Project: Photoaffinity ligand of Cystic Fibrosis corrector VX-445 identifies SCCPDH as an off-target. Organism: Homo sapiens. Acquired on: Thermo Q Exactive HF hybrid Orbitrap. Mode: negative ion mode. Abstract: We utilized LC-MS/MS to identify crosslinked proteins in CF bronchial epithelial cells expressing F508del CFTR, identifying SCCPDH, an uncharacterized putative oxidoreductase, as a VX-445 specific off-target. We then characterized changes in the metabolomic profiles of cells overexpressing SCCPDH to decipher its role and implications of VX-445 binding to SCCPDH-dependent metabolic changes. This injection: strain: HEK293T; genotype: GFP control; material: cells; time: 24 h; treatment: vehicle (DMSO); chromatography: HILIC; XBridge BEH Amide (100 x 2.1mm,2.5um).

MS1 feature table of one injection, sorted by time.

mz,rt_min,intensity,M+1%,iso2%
120.056,16.28,3.0e4,-,-
132.056,16.28,2.4e4,-,-
134.046,16.28,6.9e4,-,-
190.928,16.29,6.2e4,-,-
190.928,16.31,6.3e4,-,-
104.025,16.32,4.3e4,-,-
132.867,16.32,1.5e5,-,-
90.010,16.32,6.0e4,-,-
84.009,16.32,2.6e4,-,-
174.956,16.33,2.3e5,-,-
180.973,16.34,4.6e4,-,-
134.046,16.34,7.2e4,-,-
112.985,16.34,2.3e5,-,-
190.928,16.35,6.9e4,4,-
106.041,16.35,8.1e4,-,-
134.046,16.37,6.3e4,-,-
78.959,16.37,9.6e4,-,-
90.010,16.38,5.2e4,-,-
174.955,16.38,2.2e5,-,-
191.019,16.38,1.0e5,-,-
134.047,16.38,7.0e4,-,-
107.025,16.38,5.6e4,-,-
89.024,16.39,2.0e5,-,-
104.025,16.41,4.4e4,-,-
146.965,16.42,6.4e4,-,-
90.010,16.42,5.5e4,-,-
95.025,16.43,3.6e4,-,-
132.867,16.45,1.4e5,-,-
190.928,16.48,6.8e4,-,-
132.867,16.48,1.4e5,-,-
78.959,16.48,9.9e4,-,-
112.985,16.50,2.3e5,-,-
146.965,16.50,6.5e4,-,-
121.040,16.50,3.3e4,-,-
174.956,16.50,2.3e5,-,-
107.025,16.50,5.6e4,-,-
91.030,16.50,3.3e4,-,-
132.867,16.52,1.4e5,-,-
132.867,16.53,1.5e5,-,-
116.928,16.53,3.8e4,-,-
112.985,16.54,2.3e5,-,-
146.965,16.55,6.7e4,-,-
121.040,16.55,3.8e4,-,-
95.025,16.57,3.5e4,-,-
191.019,16.57,9.9e4,-,-
134.864,16.57,8.1e4,-,-
90.010,16.57,6.0e4,-,-
104.025,16.57,4.6e4,-,-
89.024,16.58,1.9e5,-,-
174.955,16.59,2.3e5,-,-
180.973,16.59,4.6e4,-,-
78.959,16.62,9.6e4,-,-
91.030,16.62,3.0e4,-,-
190.928,16.62,7.0e4,-,-
132.867,16.65,1.5e5,-,-
116.928,16.65,3.9e4,-,-
174.955,16.65,2.2e5,-,-
146.965,16.66,6.7e4,-,-
134.046,16.68,7.2e4,-,-
174.955,16.68,2.2e5,-,-
89.024,16.68,1.9e5,-,-
191.019,16.68,9.5e4,-,-
146.965,16.68,6.4e4,-,-
90.010,16.68,6.0e4,-,-
78.959,16.70,9.4e4,-,-
106.041,16.71,7.5e4,-,-
190.928,16.73,6.8e4,5,-
174.955,16.73,2.2e5,-,-
116.928,16.73,3.6e4,-,-
146.965,16.74,6.3e4,-,-
107.025,16.74,5.9e4,-,-
132.867,16.78,1.4e5,-,-
231.931,16.78,3.0e4,-,-
106.041,16.78,7.1e4,-,-
146.965,16.79,6.7e4,-,-
174.955,16.80,2.3e5,-,-
134.046,16.80,7.5e4,-,-
90.010,16.80,5.6e4,-,-
190.928,16.80,6.6e4,-,-
132.867,16.81,1.4e5,-,-
104.025,16.82,4.6e4,7,-
95.025,16.82,3.7e4,-,-
106.040,16.84,7.3e4,-,-
146.965,16.84,6.7e4,-,-
190.928,16.84,6.6e4,-,-
180.973,16.84,5.0e4,-,-
112.985,16.86,2.1e5,-,-
134.046,16.86,6.9e4,-,-
91.030,16.87,3.4e4,-,-
174.955,16.87,2.2e5,-,-
174.955,16.89,2.2e5,-,-
190.928,16.89,6.5e4,-,-
78.959,16.89,9.6e4,-,-
112.985,16.90,2.3e5,-,-
94.005,16.90,2.8e4,-,-
132.867,16.92,1.4e5,-,-
191.019,16.92,7.9e4,-,-
90.010,16.92,6.1e4,-,-
112.985,16.92,2.3e5,-,-
107.025,16.92,5.4e4,-,-
109.040,16.92,4.3e4,-,-
132.867,16.93,1.4e5,-,-
91.030,16.93,2.9e4,-,-
174.955,16.93,2.2e5,-,-
90.010,16.93,5.4e4,7,-
146.965,16.94,6.6e4,-,-
106.040,16.95,7.7e4,-,-
121.040,16.96,3.3e4,-,-
191.019,16.96,8.9e4,-,-
132.867,16.97,1.4e5,-,-
132.867,16.99,1.4e5,-,-
134.046,16.99,6.6e4,-,-
146.965,16.99,6.4e4,-,-
174.956,17.00,2.2e5,-,-
112.985,17.00,2.3e5,-,-
90.010,17.00,5.8e4,-,-
132.867,17.02,1.4e5,-,-
146.965,17.03,6.5e4,-,-
174.955,17.04,2.2e5,-,-
132.867,17.04,1.4e5,-,-
190.928,17.04,6.7e4,-,-
107.025,17.04,5.7e4,-,-
191.019,17.04,8.4e4,-,-
134.046,17.06,6.2e4,-,-
109.040,17.06,4.3e4,6,-
162.838,17.06,3.3e4,-,-
112.985,17.06,2.4e5,-,-
174.955,17.06,2.2e5,-,-
89.024,17.06,2.0e5,-,-
107.025,17.06,5.5e4,-,-
132.867,17.07,1.4e5,-,-
146.965,17.07,6.8e4,-,-
132.867,17.08,1.5e5,-,-
134.046,17.08,6.4e4,-,-
90.010,17.10,5.8e4,-,-
93.009,17.10,2.6e4,-,-
89.024,17.10,1.9e5,-,-
107.025,17.10,5.3e4,-,-
134.046,17.12,6.2e4,-,-
146.938,17.12,4.6e4,-,-
107.025,17.13,5.4e4,-,-
174.955,17.14,2.2e5,-,-
132.867,17.14,1.4e5,-,-
112.985,17.14,2.3e5,-,-
106.040,17.14,6.8e4,-,-
134.046,17.15,6.8e4,-,-
109.040,17.15,4.5e4,-,-
146.965,17.16,6.8e4,-,-
104.025,17.16,4.4e4,-,-
91.030,17.16,3.6e4,-,-
132.867,17.16,1.4e5,-,-
191.019,17.16,8.5e4,-,-
107.025,17.16,6.1e4,-,-
121.040,17.17,3.7e4,9,-
90.010,17.18,5.8e4,-,-
78.959,17.18,9.3e4,-,-
190.928,17.18,6.8e4,-,-
146.965,17.19,6.9e4,-,-
104.025,17.19,4.9e4,-,-
174.955,17.20,2.2e5,-,-
191.019,17.21,8.2e4,-,-
89.024,17.22,2.0e5,-,-
95.025,17.22,3.8e4,-,-
146.965,17.22,7.1e4,-,-
134.046,17.23,7.0e4,-,-
106.041,17.24,9.1e4,-,-
90.010,17.25,5.9e4,-,-
174.955,17.26,2.2e5,-,-
78.959,17.28,8.9e4,-,-
190.928,17.28,6.9e4,-,-
90.010,17.28,5.5e4,-,-
134.046,17.28,6.1e4,-,-
162.838,17.31,3.3e4,-,-
83.025,17.31,3.2e4,-,-
78.959,17.32,9.3e4,-,-
107.025,17.32,5.8e4,-,-
134.046,17.33,6.6e4,-,-
90.010,17.33,5.7e4,-,-
78.959,17.34,9.1e4,-,-
91.030,17.34,3.5e4,-,-
109.040,17.34,4.9e4,7,-
191.019,17.36,7.7e4,-,-
90.010,17.36,5.5e4,-,-
160.842,17.36,3.3e4,-,-
112.985,17.38,2.3e5,-,-
134.046,17.39,6.2e4,-,-
132.867,17.39,1.4e5,-,-
90.010,17.40,5.8e4,-,-
180.973,17.41,4.5e4,-,-
91.030,17.41,3.6e4,-,-
190.928,17.42,7.0e4,-,-
104.025,17.44,4.1e4,-,-
134.047,17.44,6.3e4,-,-
90.010,17.44,6.0e4,-,-
106.041,17.45,7.2e4,-,-
90.010,17.47,5.1e4,-,-
235.926,17.47,3.9e4,-,-
174.956,17.48,2.0e5,-,-
78.959,17.50,9.2e4,-,-
106.041,17.51,1.1e5,6,-
109.040,17.51,4.8e4,-,-
134.047,17.51,6.4e4,-,-
174.955,17.53,2.2e5,-,-
132.867,17.53,1.4e5,-,-
107.025,17.53,5.8e4,-,-
112.985,17.54,2.2e5,-,-
132.867,17.54,1.4e5,-,-
91.030,17.55,3.5e4,-,-
107.025,17.56,5.5e4,-,-
134.046,17.58,6.5e4,-,-
191.019,17.60,7.3e4,-,-
116.928,17.62,4.2e4,-,-
146.965,17.63,7.8e4,-,-
95.025,17.63,3.8e4,-,-
78.959,17.63,8.7e4,-,-
174.956,17.65,2.1e5,-,-
134.046,17.66,6.3e4,8,-
132.867,17.67,1.3e5,-,-
90.010,17.67,6.1e4,-,-
78.959,17.68,8.7e4,-,-
94.005,17.68,2.6e4,-,-
112.985,17.68,2.3e5,-,-
107.025,17.69,5.8e4,-,-
104.025,17.70,4.5e4,-,-
112.985,17.70,2.3e5,-,-
146.965,17.73,7.4e4,-,-
106.041,17.73,6.3e4,-,-
78.959,17.75,8.9e4,-,-
106.040,17.76,7.0e4,-,-
190.928,17.77,6.6e4,-,-
162.838,17.77,3.7e4,-,-
112.985,17.78,2.4e5,-,-
104.025,17.78,4.5e4,-,-
132.867,17.79,1.4e5,-,-
146.965,17.79,7.9e4,-,-
134.046,17.79,6.6e4,-,-
106.040,17.79,5.8e4,8,-
107.025,17.80,5.9e4,-,-
91.030,17.80,3.3e4,-,-
116.025,17.80,2.8e4,-,-
174.955,17.81,2.1e5,-,-
132.867,17.81,1.4e5,-,-
134.046,17.81,6.5e4,-,-
136.862,17.81,4.4e4,-,-
109.040,17.81,4.8e4,-,-
191.019,17.82,7.0e4,-,-
134.046,17.83,5.9e4,-,-
90.010,17.84,5.5e4,-,-
116.025,17.86,2.8e4,-,-
146.965,17.86,7.6e4,-,-
78.959,17.87,8.5e4,-,-
134.046,17.87,6.2e4,-,-
116.928,17.87,3.9e4,-,-
134.046,17.88,6.0e4,-,-
106.041,17.89,7.0e4,-,-
190.928,17.89,6.2e4,-,-
90.010,17.89,5.7e4,-,-
104.025,17.91,4.7e4,-,-
78.959,17.92,8.8e4,-,-
132.867,17.92,1.4e5,-,-
191.019,17.92,6.8e4,-,-
106.041,17.92,6.7e4,-,-
91.030,17.93,3.3e4,-,-
112.985,17.94,2.4e5,-,-
134.046,17.95,6.2e4,-,-
90.010,17.95,5.3e4,-,-
146.938,17.97,4.1e4,-,-
109.040,17.99,4.4e4,-,-
146.965,18.00,7.7e4,-,-
190.928,18.00,6.0e4,-,-
134.047,18.00,5.8e4,-,-
95.025,18.00,3.9e4,-,-
90.009,18.02,5.3e4,-,-
132.867,18.02,1.4e5,-,-
78.959,18.03,8.6e4,-,-
190.928,18.04,6.4e4,-,-
132.867,18.05,1.4e5,-,-
134.046,18.05,6.4e4,-,-
107.025,18.05,5.8e4,-,-
90.010,18.06,5.9e4,-,-
134.046,18.08,6.6e4,-,-
78.959,18.10,8.2e4,-,-
134.047,18.11,6.2e4,-,-
107.025,18.11,5.4e4,-,-
104.025,18.11,4.5e4,-,-
106.041,18.14,8.0e4,6,-
174.956,18.17,2.0e5,-,-
132.867,18.17,1.4e5,-,-
134.046,18.17,6.2e4,-,-
134.865,18.23,4.9e4,-,-
146.965,18.23,8.2e4,-,-
134.046,18.23,6.1e4,-,-
104.025,18.24,4.7e4,-,-
89.024,18.25,1.9e5,-,-
132.867,18.26,1.4e5,-,-
106.041,18.27,8.7e4,5,-
90.010,18.27,6.1e4,-,-
95.025,18.27,4.3e4,-,-
107.025,18.27,5.7e4,-,-
91.030,18.27,3.5e4,-,-
134.046,18.28,6.9e4,-,-
78.959,18.31,8.4e4,-,-
116.928,18.31,4.0e4,-,-
121.040,18.32,3.8e4,-,-
107.025,18.32,5.9e4,-,-
104.025,18.34,4.9e4,-,-
146.938,18.35,3.7e4,-,-
78.959,18.36,8.3e4,-,-
134.046,18.37,6.0e4,-,-
89.024,18.39,1.8e5,-,-
174.955,18.41,1.7e5,-,-
132.867,18.41,1.4e5,-,-
174.955,18.44,1.8e5,-,-
146.965,18.45,8.2e4,-,-
90.010,18.45,5.7e4,-,-
146.938,18.46,4.0e4,-,-
146.965,18.47,7.6e4,-,-
134.046,18.47,6.3e4,-,-
89.024,18.48,1.9e5,-,-
109.040,18.50,4.3e4,-,-
132.867,18.52,1.4e5,-,-
104.025,18.54,4.7e4,-,-
174.956,18.56,1.8e5,-,-
107.025,18.56,6.0e4,-,-
132.867,18.57,1.4e5,-,-
146.965,18.57,8.5e4,-,-
78.959,18.58,8.1e4,-,-
90.010,18.58,5.8e4,-,-
134.046,18.59,6.2e4,-,-
190.928,18.60,6.3e4,-,-
96.970,18.62,2.3e5,-,-
134.046,18.65,6.0e4,-,-
162.838,18.65,4.0e4,-,-
89.024,18.66,2.0e5,-,-
90.010,18.67,5.4e4,-,-
78.959,18.68,7.9e4,-,-
146.965,18.69,8.6e4,-,-
90.010,18.69,5.2e4,-,-
191.019,18.71,5.1e4,-,-
190.928,18.72,5.8e4,-,-
91.030,18.75,3.5e4,-,-
190.928,18.78,5.8e4,-,-
104.025,18.79,4.3e4,-,-
146.965,18.80,8.3e4,-,-
134.046,18.84,6.0e4,-,-
90.010,18.84,5.9e4,-,-
104.025,18.84,4.6e4,-,-
146.938,18.85,3.9e4,-,-
132.867,18.88,1.3e5,-,-
146.965,18.90,8.4e4,-,-
96.969,18.92,2.3e5,-,-
134.046,18.93,6.1e4,-,-
134.046,18.96,6.3e4,-,-
90.010,18.96,5.5e4,-,-
146.965,18.96,8.7e4,-,-
174.955,18.98,1.7e5,-,-
96.970,18.98,2.2e5,-,-
89.024,18.99,1.8e5,-,-
132.867,19.00,1.3e5,-,-
190.928,19.01,5.9e4,-,-
174.956,19.04,1.7e5,-,-
78.959,19.04,7.9e4,-,-
174.956,19.05,1.7e5,-,-
96.970,19.06,2.2e5,-,-
104.025,19.07,4.7e4,-,-
132.867,19.08,1.4e5,-,-
134.046,19.08,6.5e4,-,-
93.009,19.08,2.7e4,-,-
146.965,19.09,8.3e4,-,-
106.041,19.09,7.5e4,5,-
107.025,19.09,5.9e4,-,-
89.024,19.09,1.9e5,-,-
146.965,19.13,8.6e4,-,-
89.024,19.15,1.8e5,-,-
174.956,19.15,1.5e5,-,-
96.970,19.18,2.2e5,-,-
132.867,19.18,1.4e5,-,-
89.024,19.20,1.9e5,-,-
146.965,19.20,8.2e4,-,-
96.970,19.20,2.1e5,-,-
109.040,19.20,4.5e4,-,-
174.956,19.22,1.6e5,-,-
90.010,19.22,6.4e4,-,-
190.928,19.24,6.3e4,-,-
134.046,19.25,6.6e4,-,-
112.985,19.25,2.4e5,-,-
146.965,19.27,9.1e4,-,-
132.867,19.33,1.3e5,-,-
134.046,19.33,6.4e4,-,-
107.025,19.34,5.9e4,-,-
96.970,19.38,2.2e5,-,-
174.955,19.40,1.6e5,-,-
134.046,19.41,6.4e4,-,-
96.970,19.42,2.2e5,-,-
104.025,19.44,4.3e4,-,-
90.010,19.44,5.3e4,-,-
146.965,19.47,8.5e4,-,-
109.040,19.49,4.2e4,-,-
90.010,19.52,5.5e4,-,-
132.867,19.53,1.2e5,-,-
